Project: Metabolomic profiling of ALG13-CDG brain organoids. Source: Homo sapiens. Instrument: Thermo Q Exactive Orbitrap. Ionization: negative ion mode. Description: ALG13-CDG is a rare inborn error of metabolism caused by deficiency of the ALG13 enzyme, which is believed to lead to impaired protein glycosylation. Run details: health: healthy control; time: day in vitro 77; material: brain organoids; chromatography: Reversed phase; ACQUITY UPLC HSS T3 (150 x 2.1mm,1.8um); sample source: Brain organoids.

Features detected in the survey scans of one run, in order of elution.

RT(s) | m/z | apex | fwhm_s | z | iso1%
501 | 156.895 | 8.2e5 | 68 | - | -
501 | 130.087 | 5.1e5 | 86 | - | -
503 | 160.893 | 9.5e5 | 69 | - | -
503 | 240.871 | 1.4e6 | 65 | - | -
503 | 164.896 | 5.6e5 | 67 | - | -
503 | 239.871 | 5.6e5 | 65 | - | -
504 | 155.002 | 1.3e7 | 58 | - | -
504 | 142.020 | 2.1e6 | 84 | - | -
504 | 236.870 | 5.5e5 | 60 | - | -
504 | 159.894 | 9.2e5 | 70 | - | -
504 | 240.122 | 8.1e5 | 74 | - | -
506 | 238.870 | 9.5e5 | 68 | - | -
506 | 242.873 | 5.3e5 | 68 | - | -
507 | 114.934 | 2.1e6 | 83 | - | -
507 | 99.009 | 9.5e5 | 92 | - | -
507 | 100.004 | 5.1e5 | 97 | - | -
507 | 158.893 | 5.1e5 | 63 | - | -
507 | 115.921 | 1.1e7 | 13 | - | -
507 | 201.026 | 2.3e6 | 88 | 1 | 13
507 | 94.981 | 2.1e6 | 96 | - | -
507 | 105.019 | 7.3e5 | 38 | - | -
507 | 204.904 | 5.7e5 | 52 | - | -
507 | 172.134 | 5.7e5 | 25 | - | -
508 | 162.894 | 1.4e6 | 70 | - | -
508 | 172.958 | 1.2e6 | 94 | - | -
508 | 156.002 | 7.0e5 | 88 | - | -
508 | 122.033 | 4.3e5 | 107 | - | -
508 | 245.043 | 9.4e6 | 6 | 1 | 6
508 | 316.978 | 4.2e6 | 127 | - | -
508 | 327.046 | 6.0e5 | 6 | - | -
509 | 401.130 | 5.6e5 | 69 | - | -
509 | 143.021 | 4.3e5 | 81 | - | -
510 | 156.999 | 4.7e5 | 77 | - | -
510 | 398.982 | 1.0e6 | 109 | - | -
512 | 317.976 | 6.5e6 | 117 | - | -
512 | 117.929 | 4.5e6 | 73 | - | -
512 | 208.950 | 4.0e6 | 131 | - | -
512 | 223.020 | 3.9e6 | 74 | - | -
512 | 185.043 | 3.7e6 | 44 | - | -
512 | 218.140 | 2.6e6 | 89 | - | -
512 | 118.927 | 1.3e6 | 77 | - | -
512 | 157.012 | 1.1e6 | 31 | - | -
512 | 147.020 | 1.1e6 | 139 | - | -
512 | 305.023 | 9.0e5 | 62 | - | -
512 | 155.002 | 1.3e7 | 14 | - | -
512 | 217.003 | 5.7e6 | 96 | - | -
512 | 75.009 | 3.2e6 | 47 | - | -
512 | 140.012 | 1.5e6 | 101 | - | -
512 | 145.062 | 1.2e6 | 82 | - | -
512 | 299.006 | 9.2e5 | 86 | - | -
512 | 234.872 | 8.3e5 | 61 | - | -
512 | 237.975 | 7.6e5 | 174 | 1 | 27
512 | 113.926 | 6.1e5 | 43 | - | -
512 | 191.948 | 5.6e5 | 22 | - | -
512 | 283.028 | 5.1e5 | 73 | - | -
514 | 399.980 | 1.1e6 | 98 | - | -
514 | 291.988 | 8.5e5 | 76 | - | -
514 | 335.078 | 6.8e5 | 78 | - | -
514 | 127.040 | 4.1e5 | 98 | - | -
514 | 221.955 | 4.1e5 | 114 | - | -
515 | 119.035 | 6.9e6 | 42 | - | -
515 | 190.950 | 5.3e5 | 32 | - | -
515 | 92.975 | 4.1e5 | 59 | - | -
515 | 104.044 | 5.4e5 | 36 | - | -
516 | 390.101 | 2.0e6 | 6 | 1 | 13
516 | 238.969 | 1.8e6 | 137 | - | -
516 | 318.974 | 1.6e6 | 124 | - | -
516 | 218.981 | 7.8e5 | 46 | - | -
516 | 322.114 | 7.5e5 | 6 | - | -
516 | 218.006 | 4.3e5 | 81 | - | -
516 | 234.135 | 5.5e5 | 89 | - | -
518 | 130.944 | 5.3e6 | 50 | - | -
518 | 100.934 | 2.4e6 | 52 | - | -
518 | 169.012 | 1.7e6 | 34 | - | -
518 | 174.114 | 1.3e6 | 95 | - | -
518 | 318.979 | 5.7e5 | 101 | - | -
518 | 240.968 | 4.8e5 | 174 | - | -
518 | 267.046 | 4.5e5 | 33 | - | -
518 | 113.025 | 4.2e5 | 76 | - | -
518 | 176.057 | 1.4e6 | 9 | - | -
518 | 219.979 | 6.4e5 | 55 | - | -
518 | 168.067 | 4.8e5 | 100 | - | -
519 | 115.921 | 1.2e7 | 10 | - | -
519 | 78.959 | 5.6e6 | 35 | - | -
519 | 99.926 | 1.7e6 | 77 | - | -
519 | 169.018 | 5.9e5 | 37 | - | -
519 | 175.963 | 5.2e5 | 132 | - | -
519 | 103.040 | 1.2e7 | 43 | - | -
519 | 304.115 | 4.1e5 | 6 | - | -
520 | 173.046 | 5.1e5 | 30 | - | -
520 | 377.914 | 4.8e5 | 26 | - | -
521 | 101.025 | 3.3e6 | 64 | - | -
521 | 132.924 | 1.8e6 | 52 | - | -
521 | 131.944 | 6.4e5 | 43 | - | -
521 | 130.051 | 4.4e5 | 91 | - | -
521 | 117.919 | 4.3e5 | 38 | - | -
521 | 89.025 | 3.4e6 | 88 | - | -
521 | 295.911 | 1.8e6 | 9 | - | -
521 | 156.991 | 1.4e6 | 66 | - | -
521 | 355.932 | 1.0e6 | 6 | - | -
521 | 117.019 | 5.8e5 | 76 | - | -
522 | 178.973 | 1.5e7 | 6 | 1 | 2
522 | 213.908 | 7.3e6 | 6 | 1 | 3
522 | 87.009 | 5.8e6 | 38 | - | -
522 | 212.911 | 5.2e6 | 5 | 1 | 3
522 | 211.001 | 3.2e6 | 5 | 1 | 5
522 | 174.947 | 2.9e6 | 5 | - | -
522 | 280.168 | 2.4e6 | 6 | 1 | 12
522 | 260.976 | 2.0e6 | 6 | - | -
522 | 186.885 | 1.7e6 | 6 | - | -
522 | 294.913 | 1.4e6 | 5 | - | -
522 | 222.999 | 1.3e6 | 5 | - | -
522 | 206.968 | 1.2e6 | 5 | - | -
522 | 185.887 | 1.1e6 | 5 | - | -
522 | 273.929 | 1.1e6 | 6 | - | -
522 | 254.959 | 9.6e5 | 6 | - | -
522 | 98.974 | 7.8e5 | 6 | - | -
522 | 298.931 | 6.8e5 | 4 | - | -
522 | 201.017 | 6.3e5 | 5 | - | -
522 | 296.163 | 6.2e5 | 6 | - | -
522 | 164.957 | 6.0e5 | 5 | - | -
522 | 102.020 | 5.7e5 | 3 | - | -
522 | 296.909 | 5.1e5 | 6 | - | -
522 | 333.867 | 4.8e5 | 4 | - | -
522 | 238.981 | 4.6e5 | 6 | - | -
522 | 429.058 | 4.5e5 | 8 | - | -
522 | 187.883 | 4.3e5 | 5 | - | -
522 | 78.959 | 1.2e7 | 5 | - | -
522 | 194.947 | 7.7e6 | 5 | - | -
522 | 216.928 | 6.4e6 | 4 | - | -
522 | 176.936 | 3.6e6 | 4 | - | -
522 | 311.885 | 1.5e6 | 3 | - | -
522 | 198.918 | 9.8e5 | 4 | - | -
522 | 310.887 | 7.7e5 | 3 | - | -
522 | 320.062 | 7.1e5 | 27 | - | -
522 | 388.065 | 5.7e5 | 3 | - | -
523 | 290.088 | 2.8e6 | 3 | 1 | 14
523 | 152.996 | 1.5e6 | 6 | - | -
523 | 271.867 | 4.2e5 | 2 | - | -
523 | 134.895 | 6.4e6 | 2 | - | -
523 | 189.864 | 2.5e6 | 3 | - | -
523 | 188.866 | 1.4e6 | 4 | - | -
523 | 172.036 | 9.3e5 | 2 | - | -
523 | 191.861 | 7.7e5 | 3 | - | -
523 | 287.840 | 6.1e5 | 3 | - | -
523 | 293.932 | 5.7e5 | 3 | - | -
523 | 321.231 | 5.5e5 | 3 | - | -
523 | 190.861 | 4.2e5 | 3 | - | -
524 | 136.892 | 5.4e6 | 2 | - | -
524 | 70.946 | 3.5e6 | 2 | - | -
524 | 211.929 | 3.2e6 | 3 | - | -
524 | 298.142 | 2.1e6 | 19 | 1 | 13
524 | 130.957 | 1.8e6 | 3 | - | -
524 | 116.973 | 1.8e6 | 3 | - | -
524 | 194.095 | 1.6e6 | 4 | 1 | 9
524 | 152.002 | 1.2e6 | 4 | - | -
524 | 213.926 | 9.8e5 | 3 | - | -
524 | 132.954 | 6.8e5 | 3 | - | -
524 | 118.970 | 5.5e5 | 3 | - | -
524 | 215.033 | 4.5e5 | 5 | - | -
525 | 210.931 | 3.4e6 | 4 | 1 | 4
525 | 164.839 | 2.5e6 | 3 | - | -
525 | 127.874 | 2.4e6 | 3 | - | -
525 | 187.885 | 2.3e6 | 3 | - | -
525 | 196.895 | 2.2e6 | 6 | - | -
525 | 272.155 | 1.5e6 | 3 | - | -
525 | 129.871 | 1.4e6 | 3 | - | -
525 | 189.882 | 1.4e6 | 3 | - | -
525 | 186.887 | 1.1e6 | 3 | - | -
525 | 225.841 | 1.1e6 | 6 | - | -
525 | 232.088 | 1.0e6 | 4 | - | -
525 | 227.838 | 8.3e5 | 5 | - | -
525 | 129.869 | 7.8e5 | 3 | - | -
525 | 164.838 | 7.3e5 | 2 | - | -
525 | 330.132 | 6.4e5 | 23 | - | -
525 | 234.085 | 6.1e5 | 4 | - | -
525 | 128.872 | 6.0e5 | 2 | - | -
525 | 131.866 | 6.0e5 | 2 | - | -
525 | 214.924 | 5.0e5 | 4 | - | -
525 | 135.895 | 6.6e6 | 2 | - | -
525 | 326.064 | 1.8e6 | 5 | 1 | 12
525 | 153.869 | 1.5e6 | 9 | - | -
525 | 155.866 | 9.1e5 | 9 | - | -
525 | 188.884 | 5.7e5 | 3 | - | -
526 | 197.808 | 1.4e7 | 9 | 1 | 2
526 | 72.943 | 1.4e7 | 3 | - | -
526 | 132.946 | 1.3e7 | 3 | - | -
526 | 195.811 | 1.1e7 | 5 | 1 | 3
526 | 163.840 | 5.9e6 | 16 | - | -
526 | 165.837 | 5.8e6 | 15 | - | -
526 | 162.843 | 3.4e6 | 15 | - | -
526 | 132.900 | 3.2e6 | 7 | - | -
526 | 164.839 | 2.9e6 | 2 | - | -
526 | 137.892 | 2.5e6 | 17 | 1 | 5
526 | 167.835 | 1.8e6 | 15 | - | -
526 | 201.802 | 1.4e6 | 15 | - | -
526 | 193.816 | 6.4e5 | 15 | - | -
526 | 138.890 | 5.9e5 | 5 | - | -
526 | 314.905 | 1.7e6 | 7 | - | -
526 | 292.923 | 1.5e6 | 5 | - | -
526 | 166.835 | 1.2e6 | 15 | 1 | 15
526 | 166.837 | 9.8e5 | 15 | - | -
526 | 412.882 | 8.6e5 | 6 | - | -
526 | 160.842 | 7.4e5 | 15 | - | -
526 | 336.887 | 6.5e5 | 6 | - | -
526 | 162.839 | 6.0e5 | 15 | - | -
526 | 434.864 | 4.6e5 | 3 | - | -
527 | 72.943 | 1.6e7 | 4 | - | -
527 | 70.946 | 1.5e7 | 4 | - | -
527 | 132.946 | 1.3e7 | 5 | - | -
527 | 356.998 | 1.6e6 | 13 | - | -
527 | 443.057 | 5.1e5 | 8 | - | -
528 | 124.991 | 3.2e6 | 9 | - | -
528 | 345.079 | 1.6e6 | 9 | 1 | 11
528 | 378.981 | 4.2e5 | 13 | - | -
530 | 144.035 | 7.0e5 | 10 | - | -
530 | 422.223 | 4.9e5 | 9 | - | -
531 | 253.101 | 5.5e5 | 9 | - | -
531 | 364.163 | 5.4e5 | 9 | 1 | 15
532 | 200.098 | 1.5e7 | 15 | 1 | 9
532 | 256.160 | 6.0e6 | 12 | 1 | 12
532 | 74.940 | 3.8e6 | 15 | - | -
532 | 146.046 | 3.8e6 | 12 | 1 | 5
532 | 204.092 | 1.6e6 | 15 | - | -
532 | 420.226 | 8.3e5 | 10 | - | -
532 | 260.154 | 6.4e5 | 12 | 1 | 15
532 | 418.229 | 6.4e5 | 10 | - | -
532 | 255.098 | 5.4e5 | 9 | - | -
532 | 146.032 | 5.3e5 | 9 | - | -
532 | 362.166 | 4.1e5 | 9 | - | -
533 | 234.799 | 2.0e6 | 13 | - | -
533 | 232.799 | 1.1e6 | 13 | - | -
533 | 238.796 | 9.1e5 | 13 | - | -
533 | 236.796 | 6.6e5 | 9 | - | -
533 | 195.811 | 6.7e6 | 2 | - | -
533 | 259.161 | 5.6e5 | 12 | - | -
534 | 135.895 | 4.2e6 | 3 | - | -
535 | 235.800 | 1.2e6 | 13 | - | -
536 | 316.980 | 4.8e5 | 13 | - | -
536 | 154.928 | 4.2e6 | 16 | - | -
536 | 234.802 | 3.3e6 | 13 | - | -
536 | 92.928 | 3.1e6 | 15 | - | -
536 | 236.799 | 3.0e6 | 13 | - | -
536 | 94.925 | 2.4e6 | 15 | - | -
536 | 231.803 | 2.1e6 | 13 | - | -
536 | 232.802 | 2.0e6 | 13 | - | -
536 | 228.804 | 1.9e6 | 13 | - | -
536 | 156.925 | 1.5e6 | 16 | - | -
536 | 236.804 | 1.3e6 | 13 | - | -
536 | 238.801 | 1.2e6 | 13 | - | -
536 | 96.922 | 4.8e5 | 15 | - | -
536 | 212.887 | 4.4e5 | 7 | - | -
537 | 230.801 | 2.3e6 | 13 | - | -
537 | 233.800 | 2.0e6 | 13 | - | -
537 | 233.803 | 1.2e6 | 13 | - | -
537 | 177.860 | 1.1e6 | 14 | - | -
537 | 274.887 | 6.8e5 | 5 | - | -
537 | 235.797 | 6.4e5 | 13 | - | -
537 | 236.796 | 6.1e5 | 3 | - | -
537 | 216.110 | 4.3e5 | 16 | - | -
537 | 195.811 | 8.8e6 | 5 | - | -
537 | 89.025 | 4.5e6 | 2 | - | -
537 | 164.840 | 2.8e6 | 5 | - | -
537 | 180.860 | 1.7e6 | 15 | - | -
537 | 178.859 | 1.1e6 | 15 | - | -
537 | 174.861 | 1.0e6 | 14 | - | -
537 | 179.860 | 6.2e5 | 14 | - | -
537 | 182.862 | 6.1e5 | 15 | - | -
537 | 214.114 | 5.8e5 | 16 | - | -
537 | 176.860 | 5.5e5 | 12 | - | -
537 | 182.857 | 5.4e5 | 15 | - | -
537 | 176.894 | 5.2e5 | 15 | - | -
538 | 197.808 | 1.1e7 | 5 | - | -
538 | 135.895 | 6.5e6 | 8 | 1 | 6
538 | 173.014 | 4.1e6 | 5 | - | -
538 | 132.900 | 2.8e6 | 12 | - | -
538 | 175.011 | 2.8e6 | 5 | 1 | 6
538 | 210.931 | 2.1e6 | 6 | 1 | 5
538 | 122.907 | 1.5e6 | 47 | - | -
538 | 98.967 | 8.8e5 | 18 | - | -
538 | 186.887 | 7.3e5 | 5 | - | -
538 | 196.855 | 5.2e5 | 5 | - | -
539 | 141.017 | 7.6e6 | 2 | - | -
539 | 216.093 | 1.5e6 | 8 | 1 | 8
539 | 127.874 | 1.3e6 | 3 | - | -
539 | 187.885 | 1.3e6 | 5 | - | -
539 | 189.882 | 8.8e5 | 5 | - | -
539 | 129.871 | 7.4e5 | 3 | - | -
539 | 213.926 | 4.9e5 | 5 | - | -
539 | 129.869 | 4.7e5 | 4 | - | -
539 | 116.929 | 1.2e7 | 3 | - | -
539 | 194.095 | 1.9e6 | 5 | 1 | 9
539 | 211.929 | 1.6e6 | 5 | - | -
539 | 399.948 | 1.1e6 | 8 | 1 | 20
539 | 274.152 | 9.9e5 | 6 | - | -
539 | 160.893 | 4.5e5 | 7 | - | -
540 | 115.921 | 1.1e7 | 8 | - | -
540 | 130.957 | 1.4e6 | 5 | - | -
540 | 301.053 | 1.3e6 | 9 | - | -
540 | 162.894 | 6.8e5 | 6 | - | -
540 | 118.970 | 5.3e5 | 4 | - | -
540 | 132.954 | 5.1e5 | 5 | - | -
540 | 321.231 | 4.2e5 | 5 | - | -
540 | 141.017 | 1.1e7 | 11 | - | -
540 | 217.003 | 9.3e5 | 5 | - | -
540 | 197.059 | 8.1e5 | 13 | - | -
540 | 178.973 | 6.8e5 | 4 | - | -
541 | 252.881 | 1.0e6 | 7 | - | -
541 | 180.921 | 7.3e5 | 4 | - | -
541 | 249.881 | 6.5e5 | 7 | - | -
541 | 217.895 | 5.8e5 | 4 | - | -
541 | 150.023 | 4.1e5 | 4 | - | -
541 | 125.001 | 7.5e6 | 6 | 1 | 3
541 | 146.983 | 5.7e6 | 4 | 1 | 4
541 | 181.919 | 1.0e6 | 5 | - | -
541 | 250.880 | 6.3e5 | 5 | - | -
542 | 87.009 | 3.4e6 | 5 | - | -
543 | 187.001 | 8.8e6 | 5 | - | -
543 | 246.882 | 6.5e5 | 8 | - | -
544 | 136.892 | 8.2e6 | 7 | - | -
544 | 119.035 | 6.1e6 | 19 | - | -
544 | 212.075 | 4.5e6 | 3 | - | -
546 | 116.929 | 1.0e7 | 2 | - | -
547 | 128.035 | 6.6e6 | 2 | - | -
547 | 144.046 | 5.1e5 | 16 | - | -
548 | 326.005 | 9.6e5 | 14 | - | -
548 | 231.967 | 5.0e5 | 13 | - | -
548 | 194.906 | 4.8e5 | 14 | - | -
548 | 203.083 | 2.4e6 | 18 | - | -
548 | 229.012 | 1.9e6 | 17 | 1 | 8
548 | 203.042 | 8.4e5 | 13 | - | -
549 | 212.075 | 4.4e6 | 4 | - | -
549 | 243.968 | 1.1e6 | 11 | - | -
549 | 217.012 | 1.1e6 | 14 | - | -
550 | 139.081 | 4.2e6 | 12 | - | -
550 | 202.041 | 4.1e6 | 14 | - | -
550 | 208.983 | 3.3e6 | 11 | - | -
550 | 313.051 | 2.1e6 | 14 | 1 | 10
551 | 325.007 | 1.1e6 | 16 | 1 | 13
551 | 307.034 | 4.3e5 | 14 | - | -
551 | 188.950 | 4.1e5 | 13 | - | -
551 | 295.994 | 5.8e5 | 16 | - | -
551 | 294.996 | 4.6e5 | 16 | - | -
552 | 352.197 | 8.0e5 | 18 | - | -
552 | 227.961 | 1.6e6 | 7 | - | -
552 | 218.067 | 1.2e6 | 7 | 1 | 9
552 | 276.925 | 9.0e5 | 19 | - | -
552 | 71.014 | 4.9e5 | 24 | - | -
552 | 171.947 | 4.9e5 | 17 | - | -
552 | 248.150 | 4.4e5 | 17 | - | -
553 | 187.001 | 1.0e7 | 14 | 1 | 4
553 | 274.924 | 5.9e5 | 19 | - | -
553 | 138.074 | 4.9e5 | 12 | - | -
553 | 141.017 | 1.3e7 | 3 | - | -
553 | 89.026 | 2.8e6 | 7 | - | -
553 | 89.027 | 9.9e5 | 9 | - | -
553 | 273.925 | 5.5e5 | 20 | - | -
554 | 115.921 | 1.6e7 | 12 | - | -
554 | 234.914 | 2.1e6 | 16 | - | -
554 | 283.041 | 1.2e6 | 14 | 1 | 9
554 | 164.012 | 5.0e5 | 10 | - | -
555 | 185.012 | 3.7e6 | 16 | - | -
555 | 240.049 | 3.4e6 | 9 | - | -
555 | 231.915 | 1.5e6 | 16 | - | -
555 | 228.916 | 1.4e6 | 14 | - | -
555 | 233.915 | 8.8e5 | 17 | - | -
555 | 230.914 | 8.7e5 | 15 | - | -
555 | 270.926 | 5.6e5 | 19 | - | -
555 | 236.917 | 9.0e5 | 15 | - | -
556 | 259.022 | 8.6e6 | 22 | 1 | 7
556 | 208.983 | 5.8e6 | 13 | 1 | 3
556 | 205.963 | 1.6e6 | 23 | - | -
556 | 232.914 | 1.5e6 | 16 | - | -
556 | 226.012 | 1.1e6 | 9 | - | -
556 | 206.961 | 7.5e5 | 24 | - | -
556 | 289.033 | 6.9e5 | 15 | - | -
556 | 247.013 | 5.5e5 | 17 | - | -
556 | 187.022 | 4.7e5 | 14 | - | -
556 | 174.002 | 4.1e5 | 12 | - | -
557 | 204.965 | 2.0e6 | 24 | - | -
557 | 253.030 | 1.1e6 | 18 | - | -
557 | 172.031 | 9.1e5 | 23 | 1 | 19
557 | 157.012 | 8.1e5 | 37 | - | -
558 | 199.022 | 3.0e6 | 22 | 1 | 7
558 | 128.033 | 4.3e5 | 11 | - | -
558 | 185.994 | 4.1e5 | 10 | - | -
559 | 103.040 | 1.3e7 | 6 | - | -
559 | 210.038 | 1.7e6 | 7 | - | -
559 | 130.051 | 1.1e6 | 13 | - | -
559 | 247.994 | 6.8e5 | 9 | - | -
559 | 160.062 | 5.6e5 | 10 | - | -
559 | 185.007 | 4.3e5 | 36 | - | -
559 | 322.114 | 1.9e6 | 9 | 1 | 15
559 | 215.054 | 1.7e6 | 15 | - | -
560 | 316.122 | 4.7e5 | 57 | - | -
561 | 78.959 | 5.5e6 | 12 | - | -
561 | 156.925 | 4.3e5 | 28 | - | -
562 | 87.009 | 1.1e7 | 10 | - | -
562 | 235.974 | 6.0e6 | 53 | - | -
562 | 283.020 | 1.6e6 | 11 | - | -
